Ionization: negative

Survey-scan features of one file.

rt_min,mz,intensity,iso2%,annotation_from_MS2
8.74,917.608,2.3e5,-,
8.77,762.534,8.2e5,36,
8.77,1098.054,4.9e5,-,
8.79,918.502,1.2e6,-,
8.79,1077.556,9.6e5,12,
8.79,918.028,7.8e5,-,
8.79,918.990,7.2e5,-,
8.79,918.177,3.6e5,-,
8.79,819.522,3.0e5,-,
8.82,778.520,8.5e5,-,
8.82,778.563,2.6e5,-,
8.85,820.529,4.7e5,-,
8.85,795.521,2.5e5,29,
8.88,1077.049,9.4e5,37,
8.88,918.488,7.8e5,-,
8.88,888.545,2.8e5,18,
8.90,881.522,9.0e5,-,PI 38:6; C47H79O13P [M-H]-
8.90,272.078,3.7e5,5,
8.90,907.539,3.4e5,-,
8.93,882.533,1.1e6,-,
8.93,804.533,7.4e5,-,
8.93,806.504,5.6e5,-,C44H74NO10P [M-H]-
8.93,783.486,5.4e5,8,
8.93,881.567,4.7e5,-,
8.93,881.712,3.5e5,-,
8.93,881.605,3.2e5,-,
8.96,781.531,6.8e5,-,
8.96,780.528,5.7e5,-,
8.99,859.531,6.7e5,9,
8.99,782.485,6.6e5,-,
8.99,807.502,6.3e5,-,
8.99,808.510,6.2e5,-,C44H75NO10P-
8.99,858.524,5.6e5,-,
8.99,857.603,4.4e5,14,
8.99,857.775,4.0e5,-,
8.99,858.711,3.2e5,-,
8.99,857.643,3.1e5,19,
9.01,857.563,5.6e5,-,
9.01,792.534,5.4e5,-,
9.01,832.518,5.1e5,-,
9.01,793.536,4.6e5,-,
9.01,833.520,4.4e5,15,
9.01,857.742,3.6e5,8,
9.04,858.540,1.0e6,-,
9.04,883.535,9.7e5,-,PI 38:5; C47H81O13P [M-H]-
9.04,824.558,6.2e5,-,
9.04,883.582,4.0e5,12,
9.04,883.728,3.6e5,-,
9.04,857.710,3.4e5,-,
9.07,828.567,5.5e5,19,
9.07,883.619,4.1e5,10,
9.07,769.507,3.8e5,15,
9.07,883.761,3.7e5,5,
9.10,822.602,8.4e5,-,
9.12,822.834,6.1e5,15,
9.12,823.794,4.1e5,14,
9.12,822.760,4.0e5,-,
9.15,825.553,7.4e5,12,
9.15,824.740,6.0e5,-,
9.15,822.879,4.8e5,-,
9.15,823.436,4.3e5,13,
9.15,822.918,4.2e5,-,
9.15,823.882,3.3e5,-,
9.15,823.013,3.1e5,26,
9.15,823.326,3.0e5,-,
9.15,823.052,2.6e5,-,
9.18,822.532,1.1e6,-,
9.18,822.732,5.3e5,-,
9.18,740.551,2.4e5,-,
9.21,823.551,1.5e6,-,
9.21,931.500,6.2e5,-,
9.21,767.503,4.7e5,-,
9.21,822.798,4.2e5,-,
9.23,822.621,5.4e5,-,
9.23,806.733,4.6e5,-,
9.26,809.550,1.1e6,-,
9.26,822.549,9.5e5,-,
9.26,806.881,4.4e5,-,
9.29,806.834,7.3e5,-,
9.29,807.834,6.5e5,-,
9.32,806.532,1.4e6,-,
9.32,807.054,7.2e5,19,
9.32,808.767,6.9e5,-,
9.32,807.431,6.5e5,-,
9.32,807.672,6.4e5,-,
9.32,807.736,4.6e5,-,
9.32,806.943,4.2e5,-,
9.32,806.795,4.1e5,-,
9.32,806.761,4.1e5,-,
9.32,807.952,4.0e5,-,
9.32,806.598,3.7e5,-,
9.32,807.383,3.5e5,-,
9.32,807.156,3.0e5,-,
9.32,807.117,3.0e5,-,
9.32,807.190,2.8e5,47,
9.32,808.121,2.8e5,-,
9.32,808.949,2.4e5,-,
9.32,808.159,2.4e5,-,
9.34,806.826,7.3e5,-,
9.34,807.017,3.5e5,-,
